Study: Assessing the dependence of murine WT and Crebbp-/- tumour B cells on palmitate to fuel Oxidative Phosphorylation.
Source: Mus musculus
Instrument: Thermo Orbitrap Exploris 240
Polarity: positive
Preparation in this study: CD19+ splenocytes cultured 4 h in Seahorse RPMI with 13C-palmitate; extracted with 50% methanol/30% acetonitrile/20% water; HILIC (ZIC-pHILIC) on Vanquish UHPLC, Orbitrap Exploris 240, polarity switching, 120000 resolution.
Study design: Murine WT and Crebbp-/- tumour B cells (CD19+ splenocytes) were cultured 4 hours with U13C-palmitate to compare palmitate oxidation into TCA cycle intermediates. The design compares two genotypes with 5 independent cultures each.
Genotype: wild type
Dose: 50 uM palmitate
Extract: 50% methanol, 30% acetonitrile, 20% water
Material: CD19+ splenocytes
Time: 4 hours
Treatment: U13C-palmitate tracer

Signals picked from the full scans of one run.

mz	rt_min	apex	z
100.076	18.30	6.6e6	-
212.095	18.35	5.4e7	1
100.076	18.35	6.5e6	-
194.085	18.37	1.3e6	-
234.077	18.39	3.4e6	-
104.071	18.40	1.7e6	-
202.078	18.45	1.3e6	-
100.076	18.49	6.3e6	1
234.077	18.50	3.0e6	-
214.091	18.50	2.2e6	1
100.076	18.52	6.7e6	1
202.078	18.52	1.4e6	-
194.085	18.52	1.1e6	-
100.076	18.55	6.3e6	1
234.077	18.60	3.0e6	-
214.091	18.60	2.4e6	1
194.085	18.63	1.2e6	-
100.076	18.82	6.3e6	1
100.076	18.98	6.6e6	-
234.077	19.05	3.8e6	-
214.091	19.05	2.1e6	-
228.196	19.06	1.7e6	-
100.076	19.08	6.3e6	-
234.077	19.11	4.7e6	-
194.085	19.11	1.1e6	-
100.076	19.13	6.1e6	-
228.196	19.13	2.6e6	-
104.071	19.15	1.7e6	-
234.077	19.19	4.8e6	1
171.113	19.19	2.5e6	-
276.196	19.22	3.0e6	1
383.218	19.22	1.5e6	1
228.196	19.24	3.6e6	1
405.200	19.24	1.2e6	1
338.342	19.26	1.2e6	1
112.087	19.29	1.4e6	-
100.076	19.30	5.4e6	-
164.143	19.30	1.1e6	1
161.107	19.32	2.1e6	-
100.076	19.45	5.1e6	-
100.076	19.51	5.4e6	-
234.077	19.56	1.5e6	-
202.078	19.58	1.2e6	-
112.087	19.58	1.1e6	-
100.076	19.59	4.9e6	-
234.077	19.67	1.4e6	-
202.078	19.69	1.3e6	-
161.107	19.77	2.4e6	-
234.077	19.82	1.2e6	-
202.078	19.86	1.3e6	-
85.076	19.93	1.2e6	-
100.076	20.01	5.4e6	-
100.076	20.07	5.2e6	-
85.076	20.13	1.3e6	-
100.076	20.15	5.2e6	-
100.076	20.23	5.5e6	-
161.107	20.23	3.2e6	-
202.078	20.24	1.3e6	-
104.071	20.29	1.1e6	-
100.076	20.34	5.2e6	-
85.076	20.34	1.5e6	-
161.107	20.36	3.3e6	-
175.123	20.37	1.7e6	-
234.077	20.40	1.1e6	-
161.107	20.45	3.3e6	-
85.076	20.47	1.1e6	-
100.076	20.50	5.9e6	-
85.076	20.53	1.4e6	-
202.078	20.56	1.3e6	-
100.076	20.64	5.7e6	-
104.071	20.64	1.2e6	-
175.123	20.66	1.7e6	-
100.076	20.72	5.8e6	-
234.077	20.72	1.1e6	-
104.071	20.73	1.2e6	-
202.078	20.78	1.3e6	-
100.076	20.80	5.7e6	-
100.076	20.94	5.9e6	-
100.076	21.05	5.8e6	-
85.076	21.10	1.6e6	1
90.091	21.19	1.4e6	-
234.077	21.22	1.3e6	-
100.076	21.24	5.6e6	-
315.301	21.27	1.4e6	-
100.076	21.29	5.3e6	-
85.076	21.29	1.4e6	-
202.078	21.30	1.3e6	-
161.107	21.32	3.0e6	-
104.071	21.44	1.6e6	-
234.077	21.49	1.5e6	-
100.076	21.54	5.0e6	-
161.107	21.57	2.8e6	-
202.078	21.59	1.3e6	-
100.076	21.62	5.1e6	-
85.076	21.64	1.3e6	-
100.076	21.71	5.1e6	-
100.076	21.86	5.3e6	-
104.071	21.90	1.7e6	-
234.077	21.95	1.8e6	-
85.076	22.01	1.7e6	-
